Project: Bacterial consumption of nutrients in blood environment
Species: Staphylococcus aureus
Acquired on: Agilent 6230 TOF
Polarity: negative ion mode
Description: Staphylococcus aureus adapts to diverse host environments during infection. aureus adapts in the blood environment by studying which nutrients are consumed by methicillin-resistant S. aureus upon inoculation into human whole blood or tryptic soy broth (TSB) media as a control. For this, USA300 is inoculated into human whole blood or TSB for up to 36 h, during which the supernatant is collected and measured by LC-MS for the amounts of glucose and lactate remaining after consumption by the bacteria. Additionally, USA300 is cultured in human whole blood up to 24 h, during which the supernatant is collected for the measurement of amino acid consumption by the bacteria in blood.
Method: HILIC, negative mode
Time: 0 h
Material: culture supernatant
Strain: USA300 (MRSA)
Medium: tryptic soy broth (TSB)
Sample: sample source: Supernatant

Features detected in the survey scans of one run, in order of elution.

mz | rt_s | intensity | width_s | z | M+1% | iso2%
215.006 | 440 | 5.5e4 | 16 | 1 | 9 | 12
298.967 | 440 | 2.0e4 | 16 | - | - | -
366.954 | 440 | 1.2e4 | 18 | - | - | -
466.889 | 440 | 9.7e3 | 19 | - | - | -
301.054 | 440 | 9.4e3 | 14 | - | - | -
282.993 | 441 | 2.1e4 | 16 | - | - | -
382.928 | 442 | 1.3e4 | 18 | - | - | -
550.851 | 442 | 7.8e3 | 19 | - | - | -
786.755 | 442 | 6.8e3 | 21 | - | - | -
407.099 | 442 | 6.4e3 | 15 | - | - | -
702.795 | 443 | 7.4e3 | 20 | - | - | -
201.086 | 446 | 9.8e3 | 36 | - | - | -
665.213 | 451 | 3.7e4 | 9 | 1 | 31 | 10
879.142 | 451 | 2.8e4 | 10 | 1 | 33 | 26
863.167 | 451 | 1.7e4 | 11 | 1 | 38 | 24
963.103 | 451 | 1.5e4 | 11 | 1 | 40 | 34
947.128 | 451 | 1.2e4 | 12 | 1 | 38 | 32
701.191 | 451 | 1.0e4 | 10 | 1 | 35 | 49
779.206 | 452 | 1.9e4 | 11 | 1 | 39 | 14
1031.090 | 452 | 9.6e3 | 11 | 1 | 41 | -
1047.064 | 452 | 8.9e3 | 11 | 1 | 42 | -
785.152 | 453 | 7.2e3 | 11 | 1 | 38 | 57
345.176 | 458 | 2.5e4 | 19 | 1 | 21 | -
1022.578 | 460 | 6.9e3 | 10 | - | - | -
600.778 | 461 | 1.3e4 | 69 | - | - | -
420.152 | 463 | 7.9e3 | 34 | - | - | -
652.373 | 465 | 1.2e4 | 33 | - | - | -
232.093 | 465 | 9.2e3 | 28 | - | - | -
322.052 | 465 | 8.3e3 | 35 | - | - | -
301.001 | 466 | 8.3e3 | 57 | - | - | -
1021.614 | 466 | 7.9e3 | 11 | - | - | -
450.829 | 467 | 7.7e3 | 93 | - | - | -
388.154 | 468 | 9.9e3 | 37 | - | - | -
237.987 | 468 | 6.4e3 | 10 | - | - | -
534.790 | 470 | 7.5e3 | 84 | - | - | -
618.751 | 470 | 7.3e3 | 57 | - | - | -
1022.565 | 471 | 7.5e3 | 8 | - | - | -
448.830 | 473 | 2.1e4 | 90 | - | - | -
791.333 | 473 | 7.0e3 | 31 | 1 | 52 | -
868.638 | 473 | 6.3e3 | 54 | - | - | -
784.675 | 475 | 9.1e3 | 53 | - | - | -
382.841 | 475 | 8.7e3 | 68 | - | - | -
306.073 | 475 | 8.2e3 | 90 | - | - | -
192.076 | 476 | 1.5e4 | 57 | - | - | -
718.372 | 477 | 8.0e3 | 23 | 1 | 46 | -
650.387 | 478 | 5.1e4 | 21 | 1 | 40 | -
734.348 | 478 | 2.0e4 | 20 | 1 | 42 | -
849.375 | 482 | 1.1e4 | 12 | 1 | 50 | 28
281.124 | 482 | 9.0e3 | 52 | - | - | -
811.419 | 482 | 8.7e3 | 13 | 1 | 52 | -
306.074 | 482 | 8.5e3 | 7 | - | - | -
226.067 | 484 | 7.1e3 | 20 | - | - | -
550.765 | 484 | 6.5e3 | 55 | - | - | -
426.234 | 485 | 3.4e4 | 22 | 1 | 29 | 7
296.881 | 485 | 3.2e4 | 94 | 1 | 9 | 28
466.802 | 485 | 7.5e3 | 52 | - | - | -
130.957 | 486 | 3.0e4 | 99 | - | - | -
202.081 | 486 | 7.0e3 | 18 | - | - | -
464.804 | 487 | 1.7e4 | 68 | - | - | -
510.205 | 487 | 1.0e4 | 29 | - | - | -
522.763 | 487 | 6.7e3 | 78 | - | - | -
380.842 | 488 | 2.4e4 | 90 | - | - | -
214.918 | 488 | 9.4e3 | 64 | - | - | -
442.229 | 489 | 4.4e4 | 34 | 1 | 27 | -
526.191 | 489 | 1.3e4 | 29 | - | - | -
548.765 | 489 | 1.2e4 | 59 | - | - | -
632.727 | 489 | 8.0e3 | 58 | - | - | -
968.005 | 491 | 2.3e4 | 163 | - | - | -
705.307 | 491 | 8.4e3 | 47 | 1 | 39 | -
1037.995 | 491 | 7.4e3 | 33 | - | - | -
313.097 | 492 | 1.0e4 | 12 | 1 | 26 | -
1098.561 | 495 | 7.9e3 | 48 | - | - | -
286.853 | 495 | 7.7e3 | 77 | - | - | -
696.392 | 495 | 6.6e3 | 39 | - | - | -
704.303 | 497 | 2.2e4 | 50 | - | - | -
220.933 | 497 | 1.1e4 | 73 | - | - | -
216.097 | 498 | 2.7e4 | 35 | - | - | -
438.802 | 498 | 8.2e3 | 65 | - | - | -
198.945 | 500 | 9.2e3 | 120 | - | - | -
202.891 | 501 | 8.1e3 | 85 | - | - | -
240.088 | 502 | 6.4e3 | 79 | - | - | -
187.107 | 503 | 1.3e4 | 15 | - | - | -
413.220 | 503 | 6.8e3 | 31 | - | - | -
370.814 | 505 | 7.6e3 | 67 | - | - | -
459.325 | 507 | 1.4e4 | 204 | - | - | -
207.053 | 507 | 6.3e3 | 33 | - | - | -
118.929 | 508 | 2.4e4 | 93 | - | - | -
182.987 | 509 | 6.7e3 | 65 | - | - | -
412.218 | 510 | 2.3e4 | 33 | - | - | -
621.200 | 511 | 6.8e3 | 25 | 1 | 43 | -
120.927 | 512 | 1.2e4 | 90 | - | - | -
288.121 | 513 | 7.6e3 | 9 | - | - | -
354.840 | 514 | 7.0e3 | 90 | - | - | -
173.092 | 515 | 1.9e4 | 13 | - | - | -
677.543 | 516 | 8.8e3 | 82 | - | - | -
270.879 | 517 | 6.7e3 | 100 | - | - | -
1021.638 | 518 | 7.9e3 | 10 | - | - | -
367.141 | 519 | 1.4e4 | 37 | - | - | -
428.214 | 519 | 8.2e3 | 29 | 1 | 46 | -
650.514 | 520 | 1.5e4 | 99 | 1 | 25 | -
258.049 | 520 | 1.3e4 | 14 | - | - | -
210.065 | 520 | 8.7e3 | 17 | - | - | -
521.325 | 520 | 7.9e3 | 92 | 1 | 37 | -
131.081 | 521 | 7.1e3 | 13 | - | - | -
685.359 | 522 | 7.3e3 | 24 | 1 | 49 | -
299.153 | 523 | 2.0e4 | 29 | - | - | -
506.334 | 523 | 6.7e3 | 199 | - | - | -
649.512 | 526 | 3.4e4 | 98 | - | - | -
672.335 | 526 | 2.5e4 | 25 | 1 | 41 | -
756.296 | 526 | 2.4e4 | 24 | 1 | 41 | 21
288.116 | 526 | 1.6e4 | 13 | 1 | 25 | -
389.039 | 526 | 1.6e4 | 143 | - | - | -
341.181 | 526 | 1.6e4 | 32 | 1 | 38 | -
1141.763 | 526 | 1.1e4 | 14 | 1 | 64 | 42
668.344 | 526 | 7.4e3 | 16 | 1 | 52 | -
90.124 | 526 | 7.2e3 | 12 | - | - | -
228.097 | 528 | 2.5e4 | 29 | - | - | -
481.135 | 528 | 9.0e3 | 38 | - | - | -
252.145 | 529 | 2.8e4 | 31 | - | - | -
740.323 | 529 | 1.2e4 | 22 | 1 | 46 | -
510.181 | 530 | 8.1e3 | 20 | - | - | -
526.156 | 531 | 1.3e4 | 20 | - | - | -
488.199 | 532 | 2.8e4 | 21 | 1 | 27 | -
90.129 | 532 | 7.9e3 | 7 | - | - | -
480.131 | 533 | 4.2e4 | 33 | - | - | -
226.068 | 533 | 8.3e3 | 112 | - | - | -
333.077 | 533 | 7.2e3 | 14 | - | - | -
316.053 | 533 | 6.4e3 | 17 | - | - | -
232.092 | 534 | 2.9e4 | 24 | - | - | -
326.077 | 535 | 9.2e3 | 17 | - | - | -
181.976 | 535 | 7.8e3 | 32 | - | - | -
65.999 | 536 | 1.2e4 | 107 | - | - | -
519.240 | 536 | 9.0e3 | 27 | - | - | -
234.103 | 537 | 1.1e4 | 19 | - | - | -
331.002 | 538 | 1.7e4 | 25 | 1 | 19 | -
608.339 | 538 | 8.9e3 | 21 | 1 | 40 | -
378.093 | 538 | 7.5e3 | 25 | - | - | -
300.078 | 538 | 7.0e3 | 20 | - | - | -
224.076 | 539 | 3.2e4 | 48 | - | - | -
310.102 | 539 | 1.5e4 | 21 | - | - | -
284.128 | 539 | 6.9e3 | 17 | - | - | -
208.082 | 539 | 6.6e3 | 60 | - | - | -
186.917 | 540 | 8.5e3 | 87 | - | - | -
333.008 | 541 | 1.4e4 | 23 | - | - | -
805.354 | 541 | 1.3e4 | 15 | 1 | 55 | 26
207.082 | 541 | 9.0e3 | 36 | - | - | -
573.316 | 542 | 1.2e4 | 50 | - | - | -
475.220 | 542 | 1.0e4 | 15 | - | - | -
129.974 | 543 | 1.3e4 | 36 | - | - | -
298.010 | 543 | 1.1e4 | 11 | - | - | -
278.090 | 543 | 9.4e3 | 23 | - | - | -
136.985 | 543 | 8.4e3 | 23 | - | - | -
448.161 | 543 | 7.6e3 | 8 | - | - | -
202.081 | 543 | 7.6e3 | 15 | - | - | -
251.097 | 543 | 7.2e3 | 84 | - | - | -
964.554 | 543 | 6.8e3 | 36 | - | - | -
215.041 | 544 | 1.7e4 | 10 | - | - | -
775.344 | 544 | 1.6e4 | 14 | 1 | 50 | 20
282.036 | 544 | 1.4e4 | 11 | - | - | -
791.338 | 544 | 1.2e4 | 16 | 1 | 47 | 24
276.068 | 544 | 8.3e3 | 53 | - | - | -
365.996 | 544 | 7.1e3 | 11 | - | - | -
86.987 | 544 | 6.6e3 | 60 | - | - | -
248.038 | 546 | 8.0e3 | 30 | - | - | -
728.343 | 547 | 5.1e4 | 11 | 1 | 49 | 15
406.193 | 547 | 1.6e4 | 31 | 1 | 30 | -
796.330 | 547 | 1.1e4 | 12 | 1 | 50 | -
355.194 | 547 | 1.0e4 | 12 | - | - | -
812.304 | 547 | 6.9e3 | 11 | 1 | 45 | -
332.920 | 547 | 6.6e3 | 39 | - | - | -
89.024 | 548 | 2.5e4 | 92 | - | - | -
374.131 | 548 | 2.2e4 | 15 | - | - | -
963.550 | 548 | 1.0e4 | 41 | - | - | -
135.028 | 548 | 7.5e3 | 63 | - | - | -
248.035 | 550 | 7.8e3 | 15 | - | - | -
152.047 | 551 | 2.2e4 | 15 | - | - | -
230.063 | 551 | 2.1e4 | 13 | - | - | -
549.180 | 551 | 2.0e4 | 11 | 1 | 28 | -
354.167 | 551 | 1.4e4 | 10 | - | - | -
571.164 | 551 | 8.4e3 | 13 | - | - | -
513.265 | 551 | 8.2e3 | 26 | - | - | -
499.251 | 552 | 5.5e4 | 11 | 1 | 30 | -
90.132 | 552 | 7.6e3 | 22 | - | - | -
232.025 | 553 | 3.7e4 | 10 | - | - | -
532.252 | 553 | 1.9e4 | 10 | 1 | 39 | -
154.042 | 553 | 1.2e4 | 21 | - | - | -
300.013 | 554 | 2.9e4 | 10 | 1 | 11 | -
200.015 | 554 | 1.3e4 | 11 | - | - | -
344.104 | 554 | 1.2e4 | 9 | - | - | -
474.183 | 554 | 1.1e4 | 23 | - | - | -
783.353 | 554 | 8.2e3 | 11 | 1 | 54 | -
278.031 | 554 | 8.2e3 | 12 | - | - | -
343.121 | 554 | 6.7e3 | 12 | - | - | -
221.998 | 554 | 6.4e3 | 11 | - | - | -
398.152 | 555 | 3.4e4 | 11 | 1 | 27 | 11
396.163 | 555 | 1.9e4 | 21 | - | - | -
372.136 | 555 | 8.5e3 | 14 | - | - | -
435.198 | 556 | 2.7e4 | 10 | 1 | 33 | -
611.262 | 557 | 1.0e4 | 12 | - | - | -
462.184 | 557 | 8.2e3 | 11 | - | - | -
601.239 | 557 | 7.2e3 | 9 | - | - | -
136.977 | 557 | 6.7e3 | 7 | - | - | -
292.064 | 558 | 4.6e4 | 37 | - | - | -
388.146 | 558 | 4.6e4 | 11 | 1 | 25 | -
544.211 | 558 | 2.7e4 | 8 | 1 | 26 | -
288.122 | 558 | 2.3e4 | 40 | - | - | -
573.295 | 558 | 1.5e4 | 21 | - | - | -
142.978 | 558 | 1.2e4 | 45 | - | - | -
529.261 | 558 | 9.2e3 | 15 | - | - | -
744.333 | 558 | 8.9e3 | 11 | 1 | 50 | -
337.124 | 558 | 6.5e3 | 16 | - | - | -
290.119 | 560 | 8.9e3 | 48 | - | - | -
589.309 | 560 | 7.0e3 | 84 | - | - | -
323.123 | 560 | 6.8e3 | 9 | - | - | -
469.098 | 560 | 6.4e3 | 13 | - | - | -
402.116 | 561 | 2.7e4 | 12 | - | - | -
234.102 | 561 | 6.8e3 | 22 | - | - | -
450.161 | 561 | 6.6e3 | 13 | - | - | -
385.134 | 562 | 2.6e4 | 10 | 1 | 16 | -
453.121 | 562 | 1.7e4 | 9 | 1 | 29 | -
375.105 | 562 | 1.6e4 | 9 | 1 | 37 | 36
622.354 | 562 | 1.2e4 | 10 | - | - | -
440.122 | 562 | 7.8e3 | 9 | - | - | -
495.300 | 562 | 6.3e3 | 10 | - | - | -
404.140 | 563 | 3.7e4 | 9 | 1 | 21 | -
555.244 | 563 | 2.2e4 | 12 | 1 | 32 | -
216.042 | 563 | 1.1e4 | 43 | - | - | -
333.028 | 563 | 9.6e3 | 8 | - | - | -
426.122 | 563 | 9.1e3 | 7 | - | - | -
431.139 | 564 | 2.2e4 | 10 | - | - | -
289.118 | 564 | 1.0e4 | 15 | - | - | -
1021.609 | 564 | 7.6e3 | 8 | - | - | -
574.282 | 564 | 7.2e3 | 6 | - | - | -
333.139 | 566 | 4.8e4 | 9 | 1 | 17 | -
259.103 | 567 | 5.3e4 | 10 | 1 | 13 | -
369.117 | 567 | 3.9e4 | 9 | - | - | -
371.120 | 568 | 2.4e4 | 9 | - | - | -
327.092 | 568 | 9.4e3 | 9 | - | - | -
704.304 | 568 | 7.2e3 | 4 | - | - | -
576.269 | 569 | 3.4e4 | 11 | 1 | 39 | 14
417.129 | 569 | 2.6e4 | 5 | - | - | -
297.082 | 569 | 2.3e4 | 12 | - | - | -
333.077 | 569 | 2.1e4 | 12 | - | - | -
372.111 | 569 | 1.5e4 | 8 | - | - | -
906.381 | 569 | 1.2e4 | 12 | 1 | 54 | 32
571.236 | 569 | 1.1e4 | 7 | - | - | -
499.216 | 569 | 9.6e3 | 5 | - | - | -
448.170 | 569 | 8.1e3 | 10 | - | - | -
928.365 | 569 | 7.5e3 | 13 | - | - | -
644.248 | 569 | 7.5e3 | 15 | 1 | 54 | -
719.203 | 569 | 6.3e3 | 8 | - | - | -
635.247 | 570 | 3.7e4 | 10 | 1 | 36 | 13
620.216 | 570 | 3.5e4 | 9 | 1 | 32 | 10
497.196 | 570 | 3.2e4 | 6 | 1 | 26 | -
531.195 | 570 | 2.9e4 | 6 | 1 | 29 | -
884.399 | 570 | 2.9e4 | 11 | 1 | 47 | 20
328.089 | 570 | 1.6e4 | 8 | - | - | -
584.301 | 570 | 1.5e4 | 11 | - | - | -
569.232 | 570 | 1.2e4 | 8 | - | - | -
651.221 | 570 | 1.0e4 | 12 | - | - | -
323.060 | 570 | 9.8e3 | 8 | - | - | -
693.206 | 570 | 6.5e3 | 12 | - | - | -
879.366 | 570 | 6.4e3 | 6 | - | - | -
851.362 | 571 | 1.4e4 | 9 | 1 | 54 | 26
703.234 | 571 | 9.4e3 | 10 | - | - | -
976.545 | 571 | 9.4e3 | 14 | 1 | 54 | -
873.346 | 571 | 8.6e3 | 10 | 1 | 67 | 66
824.382 | 572 | 1.3e4 | 9 | 1 | 54 | -
585.227 | 572 | 7.5e3 | 11 | - | - | -
522.230 | 573 | 2.1e4 | 9 | 1 | 29 | -
495.294 | 573 | 7.0e3 | 9 | - | - | -
438.232 | 573 | 6.9e3 | 10 | - | - | -
370.122 | 574 | 4.1e4 | 11 | - | - | -
329.146 | 574 | 7.3e3 | 18 | - | - | -
494.228 | 575 | 5.3e4 | 10 | 1 | 25 | 11
294.102 | 575 | 4.7e4 | 10 | - | - | -
490.240 | 575 | 2.5e4 | 9 | - | - | -
293.105 | 575 | 2.4e4 | 4 | - | - | -
513.265 | 575 | 1.6e4 | 7 | 1 | 36 | -
314.088 | 575 | 1.3e4 | 10 | - | - | -
1159.094 | 575 | 9.6e3 | 76 | 1 | 47 | -
324.115 | 576 | 2.5e4 | 10 | - | - | -
516.212 | 576 | 1.5e4 | 10 | 1 | 31 | -
579.207 | 576 | 1.3e4 | 12 | - | - | -
433.118 | 576 | 1.3e4 | 12 | - | - | -
392.106 | 576 | 1.2e4 | 10 | - | - | -
491.235 | 576 | 8.5e3 | 9 | - | - | -
382.110 | 576 | 8.4e3 | 6 | - | - | -
354.100 | 576 | 6.4e3 | 7 | - | - | -
387.112 | 577 | 2.3e4 | 10 | - | - | -
581.217 | 577 | 1.4e4 | 10 | - | - | -
455.099 | 577 | 9.8e3 | 10 | - | - | -
377.085 | 578 | 1.4e4 | 11 | - | - | -
445.069 | 579 | 7.0e3 | 11 | - | - | -
235.074 | 580 | 1.9e4 | 9 | - | - | -
420.172 | 581 | 1.3e4 | 16 | 1 | 32 | -
639.181 | 581 | 1.3e4 | 11 | 1 | 29 | -
469.188 | 581 | 7.5e3 | 12 | - | - | -
513.148 | 581 | 7.4e3 | 27 | - | - | -
587.171 | 581 | 6.9e3 | 8 | - | - | -
311.024 | 581 | 6.5e3 | 145 | - | - | -
571.197 | 582 | 4.4e4 | 8 | 1 | 23 | 7
810.435 | 582 | 2.7e4 | 11 | 1 | 45 | -
787.313 | 582 | 2.4e4 | 8 | 1 | 45 | -
809.295 | 582 | 9.7e3 | 9 | 1 | 45 | -
831.276 | 582 | 8.4e3 | 10 | 1 | 47 | -
445.186 | 583 | 4.1e4 | 19 | 1 | 23 | 13
207.087 | 583 | 1.2e4 | 19 | - | - | -
629.155 | 583 | 9.1e3 | 10 | - | - | -
343.160 | 585 | 9.0e3 | 8 | - | - | -
499.174 | 585 | 8.1e3 | 21 | - | - | -
475.192 | 586 | 3.1e4 | 36 | - | - | -
253.093 | 586 | 1.7e4 | 20 | 1 | 21 | -
881.472 | 586 | 1.4e4 | 15 | 1 | 53 | 20
1135.552 | 586 | 1.2e4 | 14 | - | - | -
600.296 | 586 | 8.7e3 | 26 | - | - | -
555.131 | 586 | 8.1e3 | 73 | - | - | -
447.001 | 586 | 7.0e3 | 32 | - | - | -
325.088 | 586 | 6.6e3 | 10 | - | - | -
292.068 | 587 | 1.4e4 | 6 | - | - | -
333.029 | 588 | 2.2e4 | 24 | 1 | 27 | -
441.053 | 588 | 1.4e4 | 101 | - | - | -
1037.997 | 588 | 7.2e3 | 34 | - | - | -
335.063 | 589 | 1.3e4 | 29 | - | - | -
495.277 | 589 | 9.1e3 | 8 | 1 | 31 | -
1136.555 | 589 | 8.8e3 | 13 | 1 | 80 | 44
251.087 | 589 | 7.6e3 | 15 | - | - | -
1145.581 | 590 | 6.8e3 | 16 | 1 | 65 | -
509.041 | 591 | 9.5e3 | 64 | - | - | -
755.357 | 592 | 1.0e4 | 16 | 1 | 44 | -
349.101 | 595 | 4.1e4 | 37 | 1 | 23 | -
297.097 | 595 | 2.1e4 | 28 | 1 | 20 | -
323.133 | 595 | 1.2e4 | 11 | - | - | -
248.038 | 595 | 7.1e3 | 8 | - | - | -
1021.646 | 596 | 7.5e3 | 11 | - | - | -
614.225 | 596 | 6.8e3 | 6 | 1 | 54 | -
548.195 | 597 | 2.6e4 | 10 | 1 | 33 | -
158.990 | 597 | 1.6e4 | 226 | - | - | -
570.178 | 597 | 1.1e4 | 10 | 1 | 33 | -
555.258 | 597 | 8.0e3 | 13 | - | - | -
668.305 | 597 | 7.6e3 | 20 | - | - | -
273.075 | 598 | 4.5e4 | 15 | 1 | 15 | 35
385.134 | 598 | 8.9e3 | 14 | - | - | -
452.250 | 599 | 1.7e4 | 10 | - | - | -
283.102 | 599 | 9.9e3 | 15 | - | - | -
197.023 | 599 | 6.7e3 | 59 | - | - | -
300.092 | 600 | 1.1e4 | 17 | 1 | 30 | -
476.196 | 600 | 9.4e3 | 31 | - | - | -
329.145 | 601 | 1.5e4 | 11 | - | - | -
365.127 | 601 | 1.1e4 | 13 | - | - | -
482.191 | 601 | 9.3e3 | 7 | - | - | -
357.136 | 601 | 8.6e3 | 13 | - | - | -
274.076 | 601 | 7.0e3 | 7 | - | - | -
499.187 | 601 | 6.6e3 | 7 | - | - | -
142.927 | 602 | 1.4e4 | 77 | - | - | -
363.143 | 603 | 1.0e4 | 21 | - | - | -
177.065 | 603 | 7.1e3 | 42 | - | - | -
145.923 | 604 | 2.7e4 | 78 | - | - | -
142.978 | 604 | 1.5e4 | 98 | - | - | -
313.102 | 604 | 1.4e4 | 31 | - | - | -
389.116 | 605 | 3.9e4 | 31 | - | - | -
390.126 | 605 | 8.7e3 | 25 | 1 | 35 | -
112.039 | 607 | 5.5e4 | 49 | - | - | -
447.203 | 607 | 1.3e4 | 7 | - | - | -
65.999 | 607 | 9.8e3 | 45 | - | - | -
306.082 | 607 | 8.8e3 | 83 | - | - | -
308.074 | 607 | 8.6e3 | 13 | - | - | -
321.128 | 607 | 8.5e3 | 20 | - | - | -
513.224 | 607 | 7.6e3 | 36 | - | - | -
904.416 | 607 | 7.5e3 | 13 | 1 | 61 | -
251.096 | 607 | 7.0e3 | 14 | - | - | -
418.171 | 607 | 6.5e3 | 26 | - | - | -
311.100 | 608 | 3.5e4 | 42 | - | - | -
229.046 | 608 | 2.1e4 | 9 | - | - | -
240.093 | 608 | 6.9e3 | 62 | - | - | -
307.066 | 609 | 4.6e4 | 13 | - | - | -
836.429 | 609 | 3.7e4 | 13 | 1 | 50 | 17
417.156 | 609 | 1.6e4 | 85 | - | - | -
431.171 | 609 | 1.2e4 | 10 | 1 | 37 | -
894.388 | 609 | 1.0e4 | 12 | 1 | 54 | 44
686.268 | 610 | 1.7e4 | 12 | - | - | -
447.210 | 610 | 1.5e4 | 8 | 1 | 33 | 49
696.295 | 610 | 1.4e4 | 10 | 1 | 33 | -
935.517 | 610 | 1.3e4 | 10 | 1 | 54 | -
193.074 | 610 | 8.9e3 | 22 | - | - | -
589.311 | 610 | 7.3e3 | 74 | - | - | -
231.047 | 610 | 7.1e3 | 11 | - | - | -
290.073 | 610 | 6.7e3 | 15 | - | - | -
216.040 | 610 | 6.3e3 | 5 | - | - | -
888.389 | 611 | 7.2e3 | 11 | 1 | 56 | -
688.264 | 612 | 7.7e3 | 13 | - | - | -
525.232 | 612 | 7.2e3 | 9 | - | - | -
250.964 | 612 | 7.2e3 | 88 | - | - | -
393.153 | 613 | 1.6e4 | 12 | 1 | 27 | 43
294.055 | 613 | 1.3e4 | 28 | - | - | -
239.981 | 613 | 1.2e4 | 117 | - | - | -
335.106 | 613 | 1.2e4 | 11 | - | - | -
413.130 | 613 | 7.5e3 | 14 | - | - | -
866.406 | 613 | 7.0e3 | 11 | - | - | -
366.092 | 614 | 3.0e4 | 17 | - | - | -
